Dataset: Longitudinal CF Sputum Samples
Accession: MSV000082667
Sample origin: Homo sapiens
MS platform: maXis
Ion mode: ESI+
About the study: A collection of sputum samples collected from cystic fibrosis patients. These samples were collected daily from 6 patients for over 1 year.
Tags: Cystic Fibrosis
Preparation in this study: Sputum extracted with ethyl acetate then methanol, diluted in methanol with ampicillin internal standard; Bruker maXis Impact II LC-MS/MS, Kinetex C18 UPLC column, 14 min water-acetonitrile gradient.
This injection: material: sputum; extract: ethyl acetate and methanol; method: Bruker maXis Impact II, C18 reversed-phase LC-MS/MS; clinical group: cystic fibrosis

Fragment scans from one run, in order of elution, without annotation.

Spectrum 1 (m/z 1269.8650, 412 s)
339.2850	254
462.2924	408
480.3068	999
481.3127	356
482.3607	963
483.3627	401
544.3414	179
605.5520	401
606.5680	152
790.5588	185

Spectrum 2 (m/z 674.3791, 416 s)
184.0742	332
264.2697	99
315.1087	528
381.2588	675
382.2597	339
503.2419	528
527.3205	358
528.3154	175
538.2163	94
674.3791	999

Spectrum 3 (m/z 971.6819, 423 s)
104.1096	41
506.3182	76
506.3496	68
508.2741	116
508.3743	999
509.3782	223
510.3785	101

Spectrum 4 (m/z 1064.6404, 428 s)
310.3052	52
337.2693	42
422.2752	52
464.3110	999
465.3152	139
656.3746	45
742.5829	155
743.5786	140

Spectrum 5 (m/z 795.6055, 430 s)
184.0744	999
185.0796	96
339.2867	42
606.5520	215
607.5533	155

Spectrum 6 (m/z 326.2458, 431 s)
158.0630	69
159.0699	403
160.0787	76
172.0761	957
173.0846	132
184.0776	61
185.0886	92
198.0908	88
200.0994	53
326.2461	999

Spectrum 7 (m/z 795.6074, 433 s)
184.0737	999
185.0787	40
605.5495	41
606.5518	206
607.5536	104

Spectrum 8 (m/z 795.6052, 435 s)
184.0745	999
185.0788	68
606.5519	256
607.5543	141
608.5608	60
795.6122	40

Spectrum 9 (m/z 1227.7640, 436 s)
168.0660	84
184.0770	136
204.0868	148
366.1391	999
367.1456	109
368.1416	85
520.5067	105
521.5054	73
528.1863	70
605.5599	84

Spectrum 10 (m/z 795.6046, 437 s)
184.0732	999
185.0789	74
605.5490	87
606.5492	280
607.5546	142
795.5994	52

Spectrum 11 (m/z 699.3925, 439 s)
95.0898	85
184.0744	447
279.2675	180
337.2703	252
339.2884	999
340.2924	172
364.2552	175
407.2748	80
561.5180	153
699.3882	238

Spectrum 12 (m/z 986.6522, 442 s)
341.3045	380
342.3062	88
421.2671	57
464.3119	215
465.3176	48
482.3214	999
483.3252	231
484.3305	44
504.3021	65

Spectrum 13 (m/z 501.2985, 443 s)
135.1195	300
153.1293	999
171.1383	829
189.1443	62
195.0061	93
341.3037	216
361.2679	62
443.2542	100
461.2625	540
462.2633	60

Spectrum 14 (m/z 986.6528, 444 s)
341.3026	376
342.3077	136
421.2673	47
464.3113	225
465.3188	73
482.3220	999
483.3264	249
484.3315	42

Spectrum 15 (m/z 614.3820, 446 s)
138.0562	999
168.0681	321
186.0772	341
204.0857	224
264.2677	832
265.2723	229
366.1363	193
502.4984	243
520.5087	497
521.5151	209

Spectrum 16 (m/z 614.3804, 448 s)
138.0566	822
144.0681	146
168.0668	435
186.0778	265
204.0891	328
264.2692	999
366.1405	215
502.5061	150
503.4991	155
520.5054	515

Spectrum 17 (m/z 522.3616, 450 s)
88.0419	46
98.9877	66
104.1113	110
124.9999	52
153.1290	91
173.0224	48
184.0737	999
185.0763	45
341.3033	256

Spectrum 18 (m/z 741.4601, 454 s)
120.0848	67
184.0735	999
279.1717	59
320.1021	58
363.2903	42
510.3883	61
601.5209	47
603.5352	299
604.5437	129
615.2282	43

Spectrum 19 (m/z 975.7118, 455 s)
104.1091	42
466.3264	99
508.3730	177
509.3766	73
510.3903	999
511.3905	242

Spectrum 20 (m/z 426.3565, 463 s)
85.0319	770
86.0344	79
121.1049	117
125.1026	69
135.1194	72
144.1017	362
163.1462	73
247.2411	105
367.2794	166
426.3558	999

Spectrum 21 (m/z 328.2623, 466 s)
159.0698	288
160.0761	43
172.0765	202
173.0784	57
174.0889	44
184.0765	38
186.0911	77
266.2878	57
326.2486	31
328.2611	999

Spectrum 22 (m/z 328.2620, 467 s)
109.1081	42
151.1444	35
159.0684	367
160.0757	36
172.0773	89
173.0790	139
185.0809	35
200.1041	40
310.2998	43
328.2624	999

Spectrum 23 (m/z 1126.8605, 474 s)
709.5187	42
764.5539	98
765.5547	63
766.5579	61
768.5837	999
769.5889	598
770.5941	120

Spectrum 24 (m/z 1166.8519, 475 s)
322.3516	91
746.6093	115
786.5995	89
804.5377	98
807.5613	89
808.5812	999
809.5928	618
810.5919	232
811.5944	271
872.6546	104

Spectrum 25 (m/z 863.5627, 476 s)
129.1011	127
184.0754	250
341.3057	201
601.5132	476
602.5271	486
603.5319	999
604.5327	520
605.5483	773
606.5541	146
607.5640	135

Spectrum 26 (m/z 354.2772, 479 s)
146.0846	71
159.0703	310
172.0763	584
173.0820	264
212.1120	86
241.1416	83
242.1664	69
284.1982	92
298.2487	69
354.2774	999

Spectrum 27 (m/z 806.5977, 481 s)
146.9831	116
184.0747	999
185.0778	182
337.2735	138
361.2727	121
363.2900	48
387.2939	63
605.5425	95
625.5126	129
749.5005	108

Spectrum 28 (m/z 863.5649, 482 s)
184.0753	329
264.2672	305
291.1985	90
521.5060	90
601.5164	682
602.5182	347
603.5320	999
604.5292	407
605.5538	906
606.5532	102

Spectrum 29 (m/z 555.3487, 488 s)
169.0471	50
184.0737	107
211.1310	361
212.1312	70
239.1619	64
357.1865	324
385.2166	89
409.2897	578
410.2994	87
555.3486	999

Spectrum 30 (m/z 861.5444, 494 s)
184.0730	999
185.0801	135
520.5010	155
601.5139	734
602.5134	332
603.5359	942
604.5303	395
605.5458	276
857.7098	178
859.5988	123
